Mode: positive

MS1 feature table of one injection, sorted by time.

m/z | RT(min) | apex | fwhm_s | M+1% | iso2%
861.423 | 3.63 | 2.5e3 | 3 | 162 | -
233.202 | 3.64 | 1.2e4 | 2 | 26 | -
646.574 | 3.64 | 7.1e3 | 3 | 49 | -
312.152 | 3.64 | 2.8e3 | 2 | - | -
709.443 | 3.64 | 2.5e3 | 2 | 78 | -
249.919 | 3.64 | 2.1e3 | 14 | - | -
456.186 | 3.64 | 2.3e3 | 2 | 51 | -
768.423 | 3.65 | 2.6e3 | 3 | 74 | -
271.916 | 3.65 | 2.2e3 | 3 | - | -
661.312 | 3.65 | 2.1e3 | 1 | - | -
703.575 | 3.66 | 7.9e3 | 20 | - | -
371.264 | 3.66 | 4.4e3 | 24 | 45 | -
731.454 | 3.66 | 2.5e3 | 2 | 63 | -
921.704 | 3.66 | 2.2e3 | 3 | - | -
922.105 | 3.66 | 2.4e3 | 3 | - | -
508.325 | 3.67 | 2.2e3 | 2 | 74 | -
272.933 | 3.68 | 9.4e3 | 44 | - | -
709.350 | 3.68 | 5.8e3 | 3 | 128 | -
718.682 | 3.68 | 5.5e3 | 3 | 121 | -
532.515 | 3.68 | 4.8e3 | 3 | - | -
753.470 | 3.68 | 2.5e3 | 2 | 93 | -
696.703 | 3.68 | 1.0e4 | 3 | 126 | -
719.015 | 3.68 | 6.5e3 | 2 | - | -
532.263 | 3.69 | 3.7e3 | 3 | 95 | -
704.028 | 3.69 | 3.6e3 | 3 | 116 | -
775.487 | 3.69 | 2.6e3 | 2 | - | -
126.989 | 3.71 | 3.4e3 | 159 | - | -
257.975 | 3.72 | 5.9e3 | 4 | - | -
537.678 | 3.72 | 2.5e3 | 2 | 98 | -
229.142 | 3.72 | 2.1e3 | 9 | - | -
689.349 | 3.73 | 3.2e3 | 2 | 121 | -
552.351 | 3.73 | 2.2e3 | 2 | 84 | -
819.513 | 3.73 | 2.1e3 | 2 | - | -
245.917 | 3.74 | 2.1e3 | 3 | - | -
567.026 | 3.75 | 2.2e3 | 2 | 85 | -
118.121 | 3.75 | 5.7e3 | 3 | - | -
337.226 | 3.75 | 2.5e3 | 2 | - | -
218.974 | 3.75 | 2.2e3 | 6 | - | -
264.121 | 3.76 | 5.4e3 | 3 | - | -
581.702 | 3.76 | 2.3e3 | 2 | 69 | -
177.953 | 3.77 | 2.4e3 | 69 | - | -
249.915 | 3.77 | 2.3e3 | 4 | - | -
910.923 | 3.77 | 8.3e3 | 3 | 93 | -
930.396 | 3.77 | 2.3e3 | 2 | - | -
620.264 | 3.78 | 3.8e3 | 2 | 105 | -
761.914 | 3.78 | 3.5e3 | 3 | 74 | -
914.093 | 3.78 | 3.2e3 | 3 | - | -
186.035 | 3.78 | 2.6e3 | 235 | - | -
761.738 | 3.78 | 2.4e3 | 2 | 109 | -
914.293 | 3.78 | 3.5e3 | 2 | - | -
913.890 | 3.78 | 2.7e3 | 2 | - | -
271.920 | 3.79 | 2.3e3 | 3 | - | -
385.146 | 3.79 | 1.1e4 | 2 | 18 | -
282.903 | 3.79 | 3.3e3 | 2 | - | -
505.723 | 3.80 | 2.2e3 | 2 | 54 | -
118.064 | 3.81 | 6.4e3 | 3 | - | -
204.175 | 3.82 | 3.5e3 | 3 | - | -
676.798 | 3.83 | 8.3e3 | 2 | 67 | -
657.824 | 3.83 | 5.8e3 | 2 | 67 | -
668.814 | 3.83 | 2.5e3 | 2 | 72 | -
695.771 | 3.83 | 2.1e3 | 2 | - | -
758.568 | 3.84 | 1.2e4 | 22 | - | -
315.176 | 3.84 | 3.5e3 | 4 | - | -
282.907 | 3.84 | 3.5e3 | 8 | - | -
732.554 | 3.85 | 2.4e3 | 18 | - | -
883.647 | 3.85 | 3.8e3 | 2 | 78 | -
389.251 | 3.85 | 2.2e3 | 5 | - | -
883.399 | 3.85 | 2.1e3 | 3 | 160 | -
759.570 | 3.86 | 4.8e3 | 21 | - | -
754.516 | 3.86 | 2.6e3 | 2 | - | -
734.468 | 3.86 | 2.2e3 | 2 | - | -
724.526 | 3.87 | 2.3e3 | 5 | - | -
257.975 | 3.87 | 5.6e3 | 9 | - | -
971.246 | 3.88 | 2.9e3 | 3 | - | -
971.499 | 3.88 | 2.2e3 | 3 | - | -
784.582 | 3.89 | 5.1e3 | 22 | - | -
806.562 | 3.90 | 2.6e3 | 8 | - | -
398.761 | 3.91 | 3.6e3 | 21 | - | -
780.549 | 3.91 | 3.0e3 | 22 | 51 | -
478.327 | 3.91 | 2.4e3 | 22 | - | -
785.587 | 3.93 | 2.4e3 | 20 | - | -
480.334 | 3.94 | 3.6e3 | 3 | - | -
344.874 | 3.94 | 3.2e3 | 94 | - | -
399.768 | 3.95 | 4.2e3 | 20 | 47 | -
808.581 | 3.95 | 3.0e3 | 14 | - | -
782.565 | 3.95 | 5.9e3 | 21 | 40 | -
238.178 | 3.96 | 4.1e3 | 2 | - | -
786.598 | 4.00 | 6.0e3 | 24 | 47 | 24
714.380 | 4.00 | 2.3e3 | 3 | - | -
218.974 | 4.00 | 2.2e3 | 10 | - | -
245.914 | 4.00 | 2.2e3 | 10 | - | -
703.574 | 4.01 | 2.6e3 | 23 | - | -
714.705 | 4.01 | 2.5e3 | 2 | 77 | -
101.950 | 4.01 | 7.4e3 | 1 | - | -
199.945 | 4.01 | 2.2e3 | 6 | - | -
118.064 | 4.02 | 7.1e3 | 14 | - | -
810.598 | 4.02 | 4.5e3 | 25 | 65 | -
232.138 | 4.02 | 2.6e3 | 2 | - | -
257.979 | 4.03 | 5.2e3 | 4 | - | -
777.051 | 4.03 | 3.0e3 | 2 | - | -
